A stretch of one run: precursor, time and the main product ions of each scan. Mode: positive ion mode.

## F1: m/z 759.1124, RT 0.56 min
- Strong [above 40% of base peak]: 622.028
- Medium [10-40%]: 121.064, 138.090, 623.037
- Weak [below 10%]: 122.069, 123.069, 164.946, 188.031, 212.918, 225.931, 227.990, 263.904, 288.079, 315.952, 316.135, 327.953, 331.945, 393.962, 421.486, 436.810, 457.988, 475.997, 476.194, 477.986, 526.179, 540.002, 565.842, 624.046

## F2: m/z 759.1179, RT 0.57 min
- Strong [above 40% of base peak]: 622.029
- Medium [10-40%]: 121.064, 138.091, 139.092, 623.031
- Weak [below 10%]: 140.070, 227.104, 287.898, 306.971, 361.038, 371.312, 413.971, 470.186, 475.990, 485.296, 494.111, 540.002, 547.962, 566.356, 625.248, 739.944

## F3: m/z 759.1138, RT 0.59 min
- Strong [above 40% of base peak]: 138.090, 622.030
- Medium [10-40%]: 121.063, 623.025
- Weak [below 10%]: 122.064, 139.092, 413.976

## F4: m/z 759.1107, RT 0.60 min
- Strong [above 40% of base peak]: 138.090, 622.030
- Medium [10-40%]: 121.064, 623.033
- Weak [below 10%]: 139.093, 558.016, 624.034

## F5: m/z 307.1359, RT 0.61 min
- Strong [above 40% of base peak]: 165.064
- Medium [10-40%]: 166.060, 307.136
- Weak [below 10%]: 84.959, 124.040, 132.099, 143.081, 152.992, 158.098, 164.035, 164.994, 171.013, 176.059, 183.007, 202.072, 203.058, 215.006, 223.099, 225.071, 231.965, 266.990, 284.967, 305.153, 305.284

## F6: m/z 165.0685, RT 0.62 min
- Strong [above 40% of base peak]: 84.959, 95.960, 119.046, 123.042, 132.051, 133.034
- Medium [10-40%]: 120.055, 124.045, 124.075, 127.046, 147.064

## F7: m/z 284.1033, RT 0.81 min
- Strong [above 40% of base peak]: 152.056
- Medium [10-40%]: 173.072
- Weak [below 10%]: 84.081, 95.083, 114.054, 133.048, 135.030, 147.118, 151.950, 153.046, 157.156, 189.005, 199.883, 203.074, 204.068, 209.092, 227.996, 230.870, 259.072, 261.983, 274.087

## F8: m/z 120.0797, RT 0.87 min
- Strong [above 40% of base peak]: 120.079
- Medium [10-40%]: 103.055
- Weak [below 10%]: 77.044, 96.994

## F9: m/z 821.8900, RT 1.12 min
- Strong [above 40% of base peak]: 803.873, 821.885
- Medium [10-40%]: 301.933, 374.981, 449.019, 451.827, 528.875, 602.908, 622.035, 730.822, 804.878
- Weak [below 10%]: 273.935, 357.957, 362.980, 413.813, 469.847, 500.873, 542.899, 575.899, 576.928, 634.973, 639.758, 652.959, 653.973, 656.783, 731.824, 743.867, 779.870

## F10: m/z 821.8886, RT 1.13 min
- Strong [above 40% of base peak]: 803.877, 821.880
- Medium [10-40%]: 301.926, 357.958, 370.986, 374.980, 430.999, 449.011, 500.884, 528.867, 542.893, 575.921, 602.901, 730.814, 804.878
- Weak [below 10%]: 193.035, 287.913, 403.010, 413.811, 524.863, 560.903, 579.745, 644.005, 652.971, 743.866, 761.883, 779.869, 784.879

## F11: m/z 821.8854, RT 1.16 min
- Strong [above 40% of base peak]: 803.879, 821.888
- Medium [10-40%]: 301.928, 339.945, 374.982, 375.985, 449.019, 451.823, 500.876, 560.892, 602.905, 626.776, 639.754, 652.973, 656.790, 730.827, 804.864
- Weak [below 10%]: 450.019, 526.083, 542.881, 542.913, 575.929, 591.949, 602.868, 627.778, 729.880, 779.903, 805.883

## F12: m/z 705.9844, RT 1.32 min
- Strong [above 40% of base peak]: 644.008
- Medium [10-40%]: 351.966, 420.037, 602.017, 645.007, 705.976
- Weak [below 10%]: 130.050, 165.947, 272.887, 281.945, 288.938, 336.805, 339.164, 369.966, 496.994, 500.976, 552.921, 573.997, 611.851, 612.718, 613.007, 618.062, 625.027, 649.831, 670.566

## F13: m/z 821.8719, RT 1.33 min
- Strong [above 40% of base peak]: 374.983, 803.872, 804.879
- Medium [10-40%]: 273.931, 301.928, 321.101, 355.846, 357.953, 362.980, 375.985, 388.998, 449.014, 451.832, 469.835, 500.880, 512.887, 528.882, 542.892, 560.900, 562.901, 602.911, 625.964, 626.777, 627.785, 639.755, 652.977, 656.784, 779.883

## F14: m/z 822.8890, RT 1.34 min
- Strong [above 40% of base peak]: 803.879
- Medium [10-40%]: 301.933, 374.980, 375.989, 431.004, 449.022, 500.874, 528.860, 542.877, 575.924, 591.935, 602.908, 626.783, 652.967, 653.991, 656.783, 730.838, 779.875, 804.880
- Weak [below 10%]: 175.026, 357.955, 388.993, 466.042, 469.826, 501.893, 639.760, 688.808, 822.883

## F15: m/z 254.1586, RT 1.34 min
- Strong [above 40% of base peak]: 195.113, 254.160
- Weak [below 10%]: 99.043, 121.064, 125.065, 131.003, 154.887, 163.966, 164.957, 167.117, 184.975, 185.099, 186.086, 196.111, 206.930, 212.127, 234.948, 235.136, 237.136, 237.879

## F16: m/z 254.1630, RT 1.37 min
- Strong [above 40% of base peak]: 254.163
- Medium [10-40%]: 195.114, 196.119
- Weak [below 10%]: 84.958, 104.107, 120.902, 125.070, 148.120, 154.079, 166.134, 167.116, 194.131, 196.921, 207.115, 229.051, 237.125

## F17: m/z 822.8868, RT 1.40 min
- Strong [above 40% of base peak]: 374.978, 803.883
- Medium [10-40%]: 203.089, 285.951, 301.936, 332.971, 362.984, 375.989, 448.022, 449.018, 451.828, 500.876, 501.884, 512.883, 528.871, 529.879, 560.911, 561.904, 602.909, 626.783, 652.968, 652.993, 656.786, 730.821, 804.879
- Weak [below 10%]: 299.933, 357.951, 542.890

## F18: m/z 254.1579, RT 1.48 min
- Strong [above 40% of base peak]: 195.113, 254.159
- Weak [below 10%]: 97.070, 98.058, 125.071, 150.091, 166.133, 167.081, 168.121, 177.033, 177.144, 194.128, 196.113, 197.120, 199.172, 207.113, 237.110, 237.134, 238.113, 247.995

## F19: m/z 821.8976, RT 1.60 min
- Strong [above 40% of base peak]: 803.877, 821.886
- Medium [10-40%]: 301.934, 321.107, 374.983, 449.018, 469.840, 500.877, 560.898, 602.908, 626.767, 656.796, 730.821, 779.878, 804.880
- Weak [below 10%]: 205.072, 307.116, 338.955, 355.845, 357.960, 384.843, 398.845, 524.749, 528.869, 607.915, 639.759, 653.972, 694.963

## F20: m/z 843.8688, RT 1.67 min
- Strong [above 40% of base peak]: 843.876
- Medium [10-40%]: 481.940, 841.390
- Weak [below 10%]: 225.140, 356.426, 358.439, 377.964, 383.997, 418.977, 428.014, 448.734, 520.830, 531.944, 578.664, 602.899, 693.978, 698.779, 704.753, 715.078, 715.973, 763.541, 765.028, 777.911, 821.879, 840.868

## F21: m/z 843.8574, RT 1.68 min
- Strong [above 40% of base peak]: 843.868
- Weak [below 10%]: 176.026, 269.111, 269.938, 337.962, 353.097, 369.420, 374.911, 387.978, 411.833, 425.780, 458.895, 491.040, 527.987, 528.866, 530.106, 558.863, 587.006, 602.663, 602.974, 622.986, 623.992, 675.456, 691.505, 729.889, 766.476, 769.131, 840.844

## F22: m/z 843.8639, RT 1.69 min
- Strong [above 40% of base peak]: 843.865
- Medium [10-40%]: 538.096, 606.475, 622.043, 758.468, 841.354
- Weak [below 10%]: 225.168, 284.928, 289.965, 330.152, 374.992, 411.822, 418.909, 449.995, 469.357, 481.440, 509.807, 522.848, 528.889, 532.734, 539.864, 548.047, 622.738, 646.902, 660.971, 715.970, 790.916, 792.414

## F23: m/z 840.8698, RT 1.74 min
- Strong [above 40% of base peak]: 449.025, 451.402, 466.554, 466.799, 591.955, 602.873, 693.959, 803.874, 821.871, 822.893
- Medium [10-40%]: 175.088, 228.934, 262.087, 287.905, 344.783, 383.929, 401.065, 419.945, 481.853, 511.620, 528.873, 530.886, 602.910, 614.900, 627.912, 728.482, 772.432, 804.872

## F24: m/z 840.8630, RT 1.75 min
- Strong [above 40% of base peak]: 321.111, 374.980, 602.930, 803.877, 821.896, 840.857
- Medium [10-40%]: 250.092, 267.030, 311.916, 322.112, 328.937, 329.964, 341.970, 358.992, 388.950, 389.355, 397.864, 400.993, 421.420, 439.422, 449.021, 470.843, 526.109, 528.874, 560.891, 602.846, 693.983, 743.865

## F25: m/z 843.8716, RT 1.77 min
- Strong [above 40% of base peak]: 843.875
- Medium [10-40%]: 542.911, 602.908, 841.371
- Weak [below 10%]: 111.042, 166.873, 209.044, 261.088, 273.941, 289.084, 321.107, 333.968, 411.876, 424.865, 438.396, 450.936, 478.447, 502.817, 516.867, 528.868, 564.030, 584.898, 623.922, 758.241, 790.195, 821.893, 840.855, 841.804

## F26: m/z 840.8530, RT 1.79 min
- Strong [above 40% of base peak]: 528.887, 602.912, 803.881, 821.886, 840.860
- Medium [10-40%]: 143.034, 175.023, 175.096, 224.164, 303.103, 325.931, 411.829, 413.012, 450.011, 450.037, 466.361, 481.459, 503.286, 530.860, 542.886, 560.927, 577.867, 601.870, 602.777, 625.959, 644.012, 693.979, 821.941

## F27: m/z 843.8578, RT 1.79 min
- Strong [above 40% of base peak]: 843.869
- Medium [10-40%]: 528.875, 602.917, 821.887, 840.865, 841.369
- Weak [below 10%]: 151.072, 158.027, 167.007, 299.081, 299.933, 365.117, 374.985, 400.971, 413.811, 455.827, 467.777, 482.443, 500.973, 520.839, 529.875, 546.991, 594.886, 603.892, 676.162, 693.964, 785.801, 803.862

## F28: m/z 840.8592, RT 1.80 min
- Strong [above 40% of base peak]: 528.872, 602.917, 693.983, 840.859
- Medium [10-40%]: 175.088, 269.900, 284.928, 301.918, 322.117, 355.842, 374.982, 382.947, 395.839, 425.808, 513.072, 516.885, 529.868, 530.858, 558.847, 576.926, 607.976, 617.581, 622.021, 728.849, 779.872, 803.875, 803.930, 821.879

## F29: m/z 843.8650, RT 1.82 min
- Strong [above 40% of base peak]: 843.869
- Medium [10-40%]: 528.873, 840.858
- Weak [below 10%]: 96.090, 160.082, 246.092, 246.920, 303.007, 303.930, 379.086, 407.012, 411.838, 413.797, 426.847, 431.024, 439.937, 475.000, 481.435, 548.052, 550.050, 558.872, 571.001, 575.970, 602.909, 622.018, 627.736, 728.811, 841.874

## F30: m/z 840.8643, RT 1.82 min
- Strong [above 40% of base peak]: 528.870, 602.908, 803.870, 821.884, 840.867
- Medium [10-40%]: 118.081, 251.109, 319.983, 338.793, 340.969, 380.027, 385.851, 404.032, 412.832, 436.030, 449.021, 450.042, 466.775, 473.844, 502.833, 532.523, 591.939, 603.917, 622.047, 669.756, 675.989, 693.980, 822.905

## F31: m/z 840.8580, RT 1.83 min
- Strong [above 40% of base peak]: 602.900, 840.860
- Medium [10-40%]: 98.063, 150.127, 275.034, 332.982, 370.899, 374.984, 411.833, 413.972, 448.935, 449.970, 451.840, 470.053, 484.819, 520.860, 527.989, 528.876, 542.881, 543.900, 549.919, 576.863, 577.854, 586.625, 626.803, 730.835, 803.862, 821.898

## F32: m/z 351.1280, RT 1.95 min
- Strong [above 40% of base peak]: 148.075, 193.098
- Medium [10-40%]: 106.065, 107.067, 133.059, 149.076, 176.070, 193.067, 194.098, 233.060, 264.099, 265.098, 292.087, 315.158, 349.177
- Weak [below 10%]: 90.063, 117.041, 120.044, 132.098, 152.115, 205.901, 269.011, 281.049, 291.032, 295.986, 305.055, 333.301, 347.193

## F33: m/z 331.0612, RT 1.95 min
- Strong [above 40% of base peak]: 150.058, 329.068
- Medium [10-40%]: 106.998, 108.991, 137.021, 179.078, 180.016, 199.046, 211.990, 227.198, 262.061, 287.106, 329.030, 329.231, 331.057
- Weak [below 10%]: 115.021, 130.060, 137.061, 149.057, 151.038, 151.062, 161.046, 177.078, 213.985, 235.013, 258.043, 259.118, 269.867

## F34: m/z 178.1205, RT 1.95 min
- Strong [above 40% of base peak]: 178.122
- Medium [10-40%]: 119.049
- Weak [below 10%]: 86.012, 91.052, 94.067, 129.991, 160.102

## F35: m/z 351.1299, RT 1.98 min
- Strong [above 40% of base peak]: 106.064, 148.074, 176.072, 193.094
- Medium [10-40%]: 120.079, 194.098, 219.159, 221.097, 264.096, 265.088, 292.093
- Weak [below 10%]: 77.040, 133.060, 146.079, 149.067, 159.038, 169.967, 177.070, 177.107, 221.151, 229.128, 239.147, 248.952, 250.118, 284.057, 297.139, 310.172, 341.994

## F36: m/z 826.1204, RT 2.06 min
- Strong [above 40% of base peak]: 622.027
- Medium [10-40%]: 188.071, 205.096, 623.031
- Weak [below 10%]: 146.061, 206.101, 291.929, 413.979, 540.013, 558.015, 624.041, 636.148

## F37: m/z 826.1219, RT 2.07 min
- Strong [above 40% of base peak]: 622.028
- Medium [10-40%]: 188.072, 205.097, 623.039
- Weak [below 10%]: 227.927, 247.935, 455.986, 477.994, 540.014

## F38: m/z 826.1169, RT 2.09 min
- Strong [above 40% of base peak]: 622.031
- Medium [10-40%]: 188.071, 205.094, 623.031
- Weak [below 10%]: 146.058, 188.806, 204.094, 206.097, 207.105, 245.942, 249.987, 290.183, 413.968, 540.007, 624.031

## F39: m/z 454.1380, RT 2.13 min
- Strong [above 40% of base peak]: 106.065, 279.078, 296.107
- Medium [10-40%]: 107.070, 146.022, 163.052, 175.082, 234.059, 248.099, 251.088, 271.126, 292.092, 297.105, 298.117, 322.085, 390.080, 411.208, 454.141
- Weak [below 10%]: 132.074, 142.951, 147.082, 250.088, 261.067, 280.080, 343.959, 423.138, 436.898, 452.243

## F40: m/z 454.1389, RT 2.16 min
- Strong [above 40% of base peak]: 296.106, 454.138
- Medium [10-40%]: 106.063, 248.105, 264.100, 279.080, 297.111, 322.084
- Weak [below 10%]: 134.052, 146.026, 152.090, 161.040, 162.040, 163.053, 220.110, 233.074, 234.073, 249.107, 251.084, 266.148, 278.094, 292.092, 292.130, 298.099, 323.095, 333.116, 382.145, 410.146

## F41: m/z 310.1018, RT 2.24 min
- Strong [above 40% of base peak]: 135.043, 152.070
- Medium [10-40%]: 106.060, 136.045, 190.051, 248.055
- Weak [below 10%]: 107.045, 125.129, 132.091, 133.079, 142.048, 148.044, 152.040, 153.053, 157.082, 169.130, 178.967, 195.069, 197.011, 203.032, 216.112, 238.066, 264.033, 264.141, 267.119, 268.133, 272.109, 279.049

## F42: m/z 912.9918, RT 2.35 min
- Strong [above 40% of base peak]: 186.033
- Medium [10-40%]: 166.081, 173.090, 191.888, 204.087, 248.997, 274.095, 461.736, 522.430, 608.184, 770.173, 820.629, 912.982
- Weak [below 10%]: 106.068, 266.115, 288.100, 346.134, 393.235, 394.473, 395.112, 448.190, 454.178, 459.113, 467.438, 516.540, 663.764, 748.098, 841.516

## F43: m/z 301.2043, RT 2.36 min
- Strong [above 40% of base peak]: 283.174
- Medium [10-40%]: 89.059, 133.085, 177.112, 284.177
- Weak [below 10%]: 239.146

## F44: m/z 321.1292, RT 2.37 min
- Strong [above 40% of base peak]: 319.134
- Medium [10-40%]: 321.130
- Weak [below 10%]: 261.130

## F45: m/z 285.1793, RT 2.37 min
- Strong [above 40% of base peak]: 89.059, 133.087
- Medium [10-40%]: 90.063, 134.088, 177.112, 240.152, 283.176
- Weak [below 10%]: 84.079, 101.017, 105.064, 120.081, 131.070, 132.069, 135.091, 135.121, 146.085, 148.041, 167.008, 169.125, 178.117, 181.107, 191.046, 195.117, 204.016, 222.143, 239.147, 267.143

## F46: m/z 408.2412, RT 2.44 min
- Strong [above 40% of base peak]: 230.138, 323.195, 371.217, 389.229
- Medium [10-40%]: 86.096, 164.107, 212.127, 231.141, 245.184, 324.199, 353.205, 372.222, 390.232, 408.242
- Weak [below 10%]: 128.104, 138.050, 144.063, 168.100, 170.111, 178.123, 186.114, 194.118, 196.131, 200.129, 210.110, 246.184, 249.210, 325.202

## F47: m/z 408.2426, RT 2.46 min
- Strong [above 40% of base peak]: 230.138, 323.197, 371.216, 389.228
- Medium [10-40%]: 164.109, 212.130, 245.190, 324.196, 353.208, 372.224, 408.238
- Weak [below 10%]: 86.094, 156.067, 160.042, 168.100, 184.136, 196.132, 197.132, 210.111, 214.144, 248.151, 249.147, 258.135, 276.143, 335.196, 390.230

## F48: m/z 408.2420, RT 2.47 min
- Strong [above 40% of base peak]: 230.139, 323.196, 371.217, 389.228
- Medium [10-40%]: 86.098, 164.105, 196.131, 212.125, 245.184, 248.144, 324.198, 353.207, 372.221, 390.235, 408.245
- Weak [below 10%]: 97.031, 146.088, 150.060, 159.082, 168.101, 178.119, 214.141, 231.137, 246.186, 258.131, 325.212, 340.373, 389.160

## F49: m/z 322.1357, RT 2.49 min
- Strong [above 40% of base peak]: 322.136
- Medium [10-40%]: 276.134
- Weak [below 10%]: 88.036, 117.071, 123.114, 128.068, 133.029, 170.963, 171.069, 175.148, 177.018, 178.080, 180.099, 189.090, 199.083, 215.088, 227.004, 235.105, 244.053, 249.089, 251.053, 251.098, 251.157, 273.713, 294.030, 298.980, 301.945, 306.144

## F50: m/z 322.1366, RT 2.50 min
- Strong [above 40% of base peak]: 322.136
- Weak [below 10%]: 103.036, 114.036, 120.087, 126.100, 142.982, 145.087, 161.092, 173.055, 175.082, 183.119, 185.034, 186.054, 192.069, 192.111, 193.097, 207.109, 221.089, 223.992, 237.995, 251.092, 256.995, 263.137, 276.140, 294.026, 305.116, 314.057, 320.088

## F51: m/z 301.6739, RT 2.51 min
- Strong [above 40% of base peak]: 141.102, 211.107, 300.152
- Medium [10-40%]: 169.097
- Weak [below 10%]: 84.081, 85.040, 90.054, 94.952, 114.053, 115.085, 116.067, 138.090, 142.106, 143.104, 184.075, 212.111, 225.120, 250.884, 254.151

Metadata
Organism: Homo sapiens
MS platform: maXis impact HD
Sample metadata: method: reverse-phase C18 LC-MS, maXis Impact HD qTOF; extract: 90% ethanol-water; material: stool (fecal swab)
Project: American Gut Phase 1 - Metabolomics
Tags: human, stool, fecal, metabolome
